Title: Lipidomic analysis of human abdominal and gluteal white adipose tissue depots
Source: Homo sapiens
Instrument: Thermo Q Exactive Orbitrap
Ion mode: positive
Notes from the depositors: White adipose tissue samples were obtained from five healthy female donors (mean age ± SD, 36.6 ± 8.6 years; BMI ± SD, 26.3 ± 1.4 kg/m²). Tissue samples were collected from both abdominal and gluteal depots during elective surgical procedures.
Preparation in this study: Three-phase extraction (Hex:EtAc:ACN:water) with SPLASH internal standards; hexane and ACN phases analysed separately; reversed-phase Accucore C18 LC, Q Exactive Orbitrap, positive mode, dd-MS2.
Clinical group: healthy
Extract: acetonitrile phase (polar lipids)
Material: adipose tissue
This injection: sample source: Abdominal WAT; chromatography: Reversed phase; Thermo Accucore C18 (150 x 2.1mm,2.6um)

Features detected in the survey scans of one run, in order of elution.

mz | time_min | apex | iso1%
432.2814 | 9.98 | 9.3e4 | -
753.0546 | 10.02 | 6.1e5 | 132
838.5586 | 10.02 | 5.9e5 | 62
784.6598 | 10.02 | 5.5e5 | -
758.4585 | 10.02 | 4.5e5 | -
768.0468 | 10.02 | 3.7e5 | -
878.5199 | 10.02 | 3.2e5 | -
907.4985 | 10.02 | 1.7e5 | -
838.7495 | 10.02 | 1.1e5 | -
659.4827 | 10.02 | 1.1e5 | -
587.5455 | 10.02 | 7.9e4 | -
836.5432 | 10.07 | 5.8e5 | 54
984.5138 | 10.07 | 3.8e5 | 33
864.5163 | 10.07 | 3.7e5 | -
771.0651 | 10.07 | 3.0e5 | -
760.6484 | 10.07 | 2.3e5 | -
1052.5010 | 10.07 | 1.9e5 | -
881.5007 | 10.07 | 1.8e5 | -
858.5189 | 10.07 | 1.8e5 | -
906.4995 | 10.07 | 1.7e5 | -
638.5715 | 10.07 | 1.4e5 | -
439.3151 | 10.07 | 1.3e5 | -
615.9570 | 10.07 | 1.2e5 | -
974.4839 | 10.07 | 1.1e5 | -
950.8026 | 10.07 | 1.1e5 | -
867.7816 | 10.07 | 7.9e4 | -
762.5053 | 10.11 | 6.4e5 | -
690.5076 | 10.11 | 5.4e5 | -
522.5979 | 10.11 | 4.0e5 | 38
900.5037 | 10.11 | 3.8e5 | 49
784.4866 | 10.11 | 3.3e5 | -
314.1471 | 10.11 | 1.4e5 | -
252.1888 | 10.11 | 1.2e5 | -
657.5871 | 10.11 | 1.1e5 | -
776.5419 | 10.16 | 3.1e5 | 76
933.5161 | 10.16 | 1.7e5 | -
417.3014 | 10.16 | 1.0e5 | -
497.4567 | 10.16 | 9.9e4 | -
298.2462 | 10.16 | 9.5e4 | -
268.1990 | 10.16 | 8.9e4 | -
287.1488 | 10.16 | 7.3e4 | -
818.6053 | 10.20 | 6.1e5 | 58
700.5756 | 10.20 | 1.5e5 | -
376.3064 | 10.20 | 1.3e5 | -
351.0995 | 10.20 | 1.0e5 | -
280.1627 | 10.20 | 1.0e5 | -
519.4393 | 10.25 | 1.9e5 | -
736.5315 | 10.25 | 1.5e5 | -
553.3904 | 10.25 | 1.2e5 | -
764.5204 | 10.29 | 3.1e5 | -
730.5733 | 10.29 | 2.5e5 | -
906.6075 | 10.29 | 2.2e5 | -
311.2577 | 10.29 | 9.6e4 | -
770.5107 | 10.34 | 5.9e5 | -
698.5938 | 10.34 | 1.1e5 | -
283.2267 | 10.34 | 8.6e4 | -
776.0978 | 10.38 | 6.2e5 | -
860.5712 | 10.38 | 6.0e5 | 46
791.0798 | 10.38 | 5.7e5 | -
778.0733 | 10.38 | 4.9e5 | 109
782.0782 | 10.38 | 4.3e5 | -
531.4871 | 10.38 | 3.6e5 | -
911.5706 | 10.38 | 3.5e5 | -
764.6045 | 10.38 | 2.5e5 | -
488.3591 | 10.38 | 1.6e5 | -
404.3008 | 10.38 | 8.5e4 | -
856.5428 | 10.43 | 5.5e5 | 49
751.6022 | 10.43 | 3.1e5 | -
767.5049 | 10.43 | 1.7e5 | -
571.4614 | 10.43 | 1.1e5 | -
634.8775 | 10.43 | 1.0e5 | -
370.1286 | 10.43 | 7.3e4 | -
712.5267 | 10.47 | 5.3e5 | 43
766.6483 | 10.47 | 3.3e5 | 51
818.5684 | 10.47 | 2.6e5 | 49
442.3018 | 10.47 | 1.0e5 | -
425.1347 | 10.47 | 8.8e4 | -
268.2119 | 10.47 | 8.4e4 | -
261.1115 | 10.47 | 7.4e4 | -
518.4573 | 10.52 | 6.2e5 | 41
473.3995 | 10.52 | 4.4e5 | 35
425.4107 | 10.52 | 2.0e5 | -
531.4420 | 10.52 | 1.5e5 | -
822.6014 | 10.52 | 1.3e5 | -
551.5041 | 10.52 | 1.2e5 | -
328.0816 | 10.52 | 1.1e5 | -
272.9447 | 10.52 | 9.5e4 | -
336.1288 | 10.52 | 8.7e4 | -
683.6031 | 10.52 | 8.6e4 | -
372.1365 | 10.52 | 8.5e4 | -
624.8483 | 10.52 | 8.2e4 | -
546.4869 | 10.56 | 3.6e5 | -
739.5737 | 10.56 | 2.9e5 | -
352.2462 | 10.56 | 1.5e5 | -
515.8921 | 10.56 | 1.2e5 | -
324.2171 | 10.56 | 1.2e5 | -
877.8051 | 10.56 | 1.2e5 | -
655.5698 | 10.56 | 1.0e5 | -
556.8606 | 10.56 | 9.9e4 | -
696.5790 | 10.56 | 9.4e4 | -
275.2584 | 10.56 | 9.2e4 | -
459.3031 | 10.56 | 7.8e4 | -
780.6328 | 10.61 | 5.8e5 | 48
533.4553 | 10.61 | 2.8e5 | -
379.9169 | 10.61 | 1.6e5 | -
294.2407 | 10.61 | 1.1e5 | -
436.8713 | 10.61 | 1.1e5 | -
437.8759 | 10.61 | 8.8e4 | -
820.6215 | 10.65 | 3.6e5 | 47
858.5591 | 10.65 | 2.3e5 | -
794.5098 | 10.70 | 5.7e5 | 54
561.4500 | 10.70 | 3.8e5 | -
862.4911 | 10.70 | 1.6e5 | -
615.4577 | 10.70 | 1.6e5 | 63
822.5138 | 10.70 | 1.4e5 | -
528.4996 | 10.70 | 1.3e5 | -
892.7958 | 10.70 | 1.2e5 | -
285.2426 | 10.70 | 1.2e5 | -
341.2325 | 10.70 | 7.5e4 | -
680.5294 | 10.74 | 6.0e5 | -
731.4929 | 10.74 | 5.9e5 | 50
593.4187 | 10.74 | 5.8e5 | -
776.5587 | 10.74 | 5.4e5 | 73
836.4795 | 10.74 | 5.2e5 | 38
668.6194 | 10.74 | 4.0e5 | -
685.4870 | 10.74 | 3.6e5 | -
743.5083 | 10.74 | 3.1e5 | -
753.4246 | 10.74 | 3.1e5 | -
708.5628 | 10.74 | 2.3e5 | -
638.6105 | 10.74 | 2.2e5 | -
583.5104 | 10.74 | 2.1e5 | -
339.2895 | 10.74 | 2.0e5 | -
853.4677 | 10.74 | 1.7e5 | -
642.5319 | 10.74 | 1.5e5 | -
802.5728 | 10.74 | 1.5e5 | -
511.4730 | 10.74 | 1.4e5 | -
850.5385 | 10.74 | 1.3e5 | -
340.3575 | 10.74 | 1.1e5 | -
371.3273 | 10.74 | 1.0e5 | -
527.4032 | 10.74 | 9.6e4 | -
753.5429 | 10.79 | 5.5e5 | -
607.3921 | 10.79 | 5.4e5 | -
856.5061 | 10.79 | 4.0e5 | -
605.5506 | 10.79 | 3.3e5 | 45
1075.7119 | 10.79 | 2.0e5 | -
383.3159 | 10.79 | 1.9e5 | -
390.3223 | 10.79 | 1.5e5 | -
298.2459 | 10.79 | 1.1e5 | -
300.2171 | 10.79 | 1.0e5 | -
856.5840 | 10.83 | 4.5e5 | 44
924.4951 | 10.83 | 1.9e5 | -
726.6241 | 10.83 | 1.2e5 | -
417.3014 | 10.83 | 1.0e5 | -
819.6093 | 10.88 | 1.5e5 | -
556.8610 | 10.88 | 7.7e4 | -
564.5001 | 10.92 | 1.9e5 | -
299.1105 | 10.92 | 1.7e5 | -
302.1445 | 10.92 | 1.2e5 | -
534.4578 | 10.92 | 9.7e4 | -
770.5112 | 10.97 | 3.7e5 | 48
587.4653 | 10.97 | 3.6e5 | -
582.5105 | 10.97 | 2.6e5 | -
610.5409 | 10.97 | 1.1e5 | -
464.3743 | 10.97 | 1.0e5 | -
728.5512 | 11.01 | 6.1e5 | -
834.5608 | 11.01 | 2.5e5 | -
608.5254 | 11.01 | 2.4e5 | -
613.4811 | 11.01 | 1.9e5 | -
815.5784 | 11.01 | 1.0e5 | -
324.2171 | 11.01 | 9.8e4 | -
778.5711 | 11.06 | 4.9e5 | -
812.4791 | 11.06 | 4.6e5 | -
659.2881 | 11.06 | 1.6e5 | -
294.2407 | 11.06 | 1.0e5 | -
798.5986 | 11.10 | 5.6e5 | 55
786.5250 | 11.10 | 4.8e5 | -
786.5408 | 11.10 | 3.1e5 | -
790.6123 | 11.10 | 2.5e5 | -
788.0788 | 11.10 | 1.7e5 | -
504.3904 | 11.10 | 1.2e5 | -
571.4609 | 11.10 | 9.8e4 | -
657.5873 | 11.10 | 9.5e4 | -
304.1544 | 11.10 | 8.9e4 | -
363.2282 | 11.10 | 8.8e4 | -
782.4923 | 11.14 | 4.3e5 | 55
782.5073 | 11.14 | 4.0e5 | -
550.2180 | 11.14 | 3.5e5 | -
725.5593 | 11.14 | 2.4e5 | -
551.2186 | 11.14 | 2.1e5 | -
935.5302 | 11.14 | 1.9e5 | -
552.2162 | 11.14 | 1.7e5 | -
802.5731 | 11.14 | 1.5e5 | -
925.5021 | 11.14 | 1.3e5 | -
273.1852 | 11.14 | 9.8e4 | -
634.5412 | 11.19 | 4.2e5 | 31
761.4962 | 11.19 | 3.8e5 | -
866.5328 | 11.19 | 3.4e5 | -
785.0865 | 11.19 | 3.4e5 | -
986.5284 | 11.19 | 3.3e5 | -
817.0627 | 11.19 | 2.9e5 | -
902.5170 | 11.19 | 2.9e5 | -
880.5359 | 11.19 | 2.8e5 | -
773.0787 | 11.19 | 2.7e5 | -
908.5169 | 11.19 | 2.6e5 | -
1054.5190 | 11.19 | 2.5e5 | -
775.0722 | 11.19 | 2.5e5 | -
820.5818 | 11.19 | 2.3e5 | -
761.7012 | 11.19 | 2.0e5 | -
659.4824 | 11.19 | 1.1e5 | -
704.5570 | 11.23 | 5.4e5 | 36
848.5569 | 11.23 | 5.1e5 | -
759.0730 | 11.23 | 3.4e5 | -
389.2545 | 11.23 | 9.2e4 | -
753.5617 | 11.28 | 3.9e5 | -
809.6493 | 11.28 | 3.0e5 | -
858.5988 | 11.28 | 2.6e5 | 56
734.5160 | 11.28 | 2.0e5 | -
546.4557 | 11.28 | 1.8e5 | -
774.5381 | 11.28 | 1.8e5 | -
758.6017 | 11.32 | 2.5e5 | -
770.5100 | 11.37 | 3.2e5 | -
639.4968 | 11.37 | 2.3e5 | -
821.5794 | 11.37 | 2.2e5 | -
816.5865 | 11.37 | 1.9e5 | -
783.6375 | 11.37 | 1.6e5 | -
299.2220 | 11.37 | 9.5e4 | -
766.5358 | 11.41 | 5.5e5 | -
818.6061 | 11.41 | 4.3e5 | 68
783.6074 | 11.41 | 2.1e5 | -
294.2408 | 11.41 | 1.2e5 | -
706.5733 | 11.46 | 3.0e5 | -
608.5251 | 11.46 | 2.5e5 | -
577.5191 | 11.46 | 1.6e5 | -
736.5295 | 11.46 | 1.4e5 | -
253.1801 | 11.46 | 9.9e4 | -
446.3485 | 11.46 | 8.5e4 | -
944.5598 | 11.50 | 5.6e5 | 54
866.5399 | 11.50 | 5.6e5 | -
762.5026 | 11.50 | 3.7e5 | -
688.5272 | 11.50 | 2.5e5 | 56
928.5326 | 11.50 | 2.0e5 | -
550.6296 | 11.50 | 1.7e5 | -
1080.5288 | 11.50 | 1.3e5 | -
408.2309 | 11.50 | 1.0e5 | -
476.3295 | 11.50 | 8.9e4 | -
786.6992 | 11.55 | 4.1e5 | 45
692.5206 | 11.55 | 1.6e5 | -
934.5244 | 11.55 | 1.4e5 | -
390.3223 | 11.55 | 1.4e5 | -
627.5380 | 11.55 | 1.3e5 | -
362.2907 | 11.55 | 9.0e4 | -
433.3324 | 11.55 | 8.9e4 | -
518.4069 | 11.59 | 1.2e5 | -
686.5592 | 11.64 | 1.6e5 | -
839.6334 | 11.68 | 9.8e4 | -
586.5049 | 11.73 | 1.5e5 | -
356.9099 | 11.73 | 8.9e4 | -
483.3419 | 11.73 | 7.8e4 | -
849.2736 | 11.77 | 6.2e5 | 85
736.5271 | 11.77 | 1.7e5 | -
363.2935 | 11.77 | 8.8e4 | -
375.3224 | 11.77 | 7.3e4 | -
788.5194 | 11.81 | 6.1e5 | 47
856.5076 | 11.81 | 2.2e5 | -
844.6074 | 11.81 | 1.7e5 | 65
924.4946 | 11.81 | 1.2e5 | -
417.3019 | 11.86 | 1.1e5 | -
265.2165 | 11.86 | 8.3e4 | -
504.3908 | 11.86 | 8.2e4 | -
256.9623 | 11.86 | 7.8e4 | -
816.5900 | 11.90 | 4.3e5 | 48
834.5598 | 11.90 | 3.5e5 | 50
820.6226 | 11.90 | 3.0e5 | 57
772.5431 | 11.90 | 1.6e5 | -
797.6553 | 11.90 | 1.3e5 | -
902.5491 | 11.90 | 9.5e4 | -
268.1992 | 11.90 | 8.5e4 | -
575.4916 | 11.95 | 3.4e5 | -
984.7063 | 11.95 | 1.1e5 | -
424.8973 | 11.95 | 1.1e5 | -
417.3464 | 11.95 | 8.8e4 | -
733.6223 | 11.99 | 4.9e5 | 43
824.6172 | 11.99 | 2.1e5 | 52
358.8544 | 11.99 | 8.9e4 | -
298.2460 | 11.99 | 8.7e4 | -
461.3649 | 11.99 | 7.4e4 | -
958.6898 | 12.03 | 3.0e5 | -
573.8501 | 12.03 | 8.9e4 | -
426.8424 | 12.03 | 7.8e4 | -
425.3650 | 12.03 | 7.8e4 | -
306.8520 | 12.03 | 7.8e4 | -
670.5633 | 12.08 | 1.8e5 | 47
341.2327 | 12.08 | 8.3e4 | -
750.5421 | 12.12 | 6.2e5 | -
818.5943 | 12.12 | 4.3e5 | 60
772.5193 | 12.12 | 2.5e5 | -
792.5527 | 12.12 | 1.9e5 | -
675.5184 | 12.12 | 1.9e5 | -
526.3619 | 12.12 | 9.4e4 | -
696.5796 | 12.17 | 1.2e5 | -
371.3274 | 12.17 | 8.0e4 | -
259.1909 | 12.17 | 7.8e4 | -
864.5105 | 12.21 | 4.5e5 | -
584.5260 | 12.21 | 4.1e5 | 44
744.1712 | 12.21 | 3.6e5 | 68
814.4956 | 12.21 | 3.1e5 | -
365.2778 | 12.21 | 2.5e5 | -
932.4979 | 12.21 | 2.3e5 | -
453.4422 | 12.21 | 2.1e5 | -
822.6362 | 12.21 | 1.9e5 | 65
960.7055 | 12.21 | 1.8e5 | -
659.2878 | 12.21 | 1.6e5 | -
352.2466 | 12.21 | 1.3e5 | -
696.6512 | 12.21 | 1.3e5 | -
537.3569 | 12.21 | 1.2e5 | -
577.4448 | 12.21 | 1.2e5 | -
682.3652 | 12.21 | 1.2e5 | -
464.3749 | 12.21 | 1.1e5 | -
701.5338 | 12.21 | 9.7e4 | -
433.3322 | 12.21 | 9.5e4 | -
549.4887 | 12.21 | 8.2e4 | -
710.5949 | 12.21 | 7.3e4 | -
550.4175 | 12.26 | 1.4e5 | -
522.3853 | 12.26 | 1.2e5 | -
257.1903 | 12.26 | 7.3e4 | -
934.6903 | 12.30 | 3.0e5 | -
966.6961 | 12.30 | 2.9e5 | -
676.5274 | 12.30 | 2.3e5 | -
358.3686 | 12.30 | 9.2e4 | -
400.1821 | 12.30 | 8.3e4 | -
358.2016 | 12.35 | 2.3e5 | -
700.5745 | 12.35 | 1.3e5 | -
483.3425 | 12.35 | 7.4e4 | -
732.5905 | 12.39 | 1.5e5 | -
816.6409 | 12.44 | 3.0e5 | -
280.2354 | 12.44 | 7.6e4 | -
796.5856 | 12.48 | 4.0e5 | 49
626.5371 | 12.48 | 3.7e5 | 42
631.4924 | 12.48 | 2.4e5 | -
574.5413 | 12.48 | 1.3e5 | -
414.1838 | 12.48 | 1.1e5 | -
337.2740 | 12.48 | 9.9e4 | -
605.4765 | 12.53 | 4.7e5 | 40
840.5106 | 12.53 | 3.5e5 | 43
908.4989 | 12.53 | 2.0e5 | -
621.4510 | 12.53 | 1.4e5 | -
716.5603 | 12.57 | 5.6e5 | -
833.6513 | 12.57 | 5.4e5 | 54
939.7636 | 12.57 | 4.8e5 | 55
774.6298 | 12.57 | 4.1e5 | -
934.8089 | 12.57 | 2.2e5 | -
874.7872 | 12.57 | 1.3e5 | 68
324.2175 | 12.57 | 1.3e5 | -
505.3915 | 12.57 | 9.1e4 | -
760.6131 | 12.62 | 1.3e5 | -
690.5390 | 12.62 | 8.8e4 | -
544.4245 | 12.62 | 7.7e4 | -
376.2702 | 12.62 | 7.2e4 | -
788.5575 | 12.66 | 3.4e5 | 53
913.7464 | 12.66 | 2.4e5 | -
788.7151 | 12.66 | 1.8e5 | -
908.7902 | 12.66 | 1.2e5 | -
778.5756 | 12.71 | 4.1e5 | 50
964.6780 | 12.71 | 3.0e5 | -
946.5747 | 12.71 | 2.2e5 | 56
826.5728 | 12.71 | 2.1e5 | 47
895.5770 | 12.71 | 1.9e5 | -
772.5879 | 12.71 | 1.8e5 | -
868.5567 | 12.71 | 1.6e5 | -
333.3005 | 12.71 | 8.6e4 | -
571.4605 | 12.71 | 8.5e4 | -
521.6585 | 12.71 | 8.2e4 | -
689.5341 | 12.75 | 1.4e5 | -
372.1367 | 12.75 | 9.8e4 | -
294.2409 | 12.75 | 7.6e4 | -
815.6361 | 12.79 | 6.1e5 | -
684.5781 | 12.79 | 1.4e5 | -
385.2105 | 12.79 | 1.4e5 | -
776.5574 | 12.84 | 4.5e5 | 46
798.5389 | 12.84 | 2.1e5 | -
799.6393 | 12.84 | 1.2e5 | -
345.2639 | 12.84 | 6.7e4 | -
922.2919 | 12.88 | 4.4e5 | 80
359.2054 | 12.88 | 7.0e4 | -
790.5347 | 12.93 | 6.0e5 | 43
945.7142 | 12.93 | 2.5e5 | -
849.6084 | 12.93 | 2.0e5 | -
609.5943 | 12.93 | 1.5e5 | -
738.6242 | 12.93 | 1.0e5 | -
652.5530 | 12.93 | 7.9e4 | -
717.5649 | 12.97 | 3.3e5 | -
858.5223 | 12.97 | 2.0e5 | -
712.6101 | 12.97 | 1.4e5 | -
875.6243 | 13.02 | 1.8e5 | -
862.7512 | 13.02 | 7.7e4 | -
371.3276 | 13.02 | 6.9e4 | -
619.4921 | 13.06 | 1.3e5 | -
764.6422 | 13.06 | 6.6e4 | -
714.5896 | 13.11 | 2.0e5 | -
614.5366 | 13.11 | 1.4e5 | -
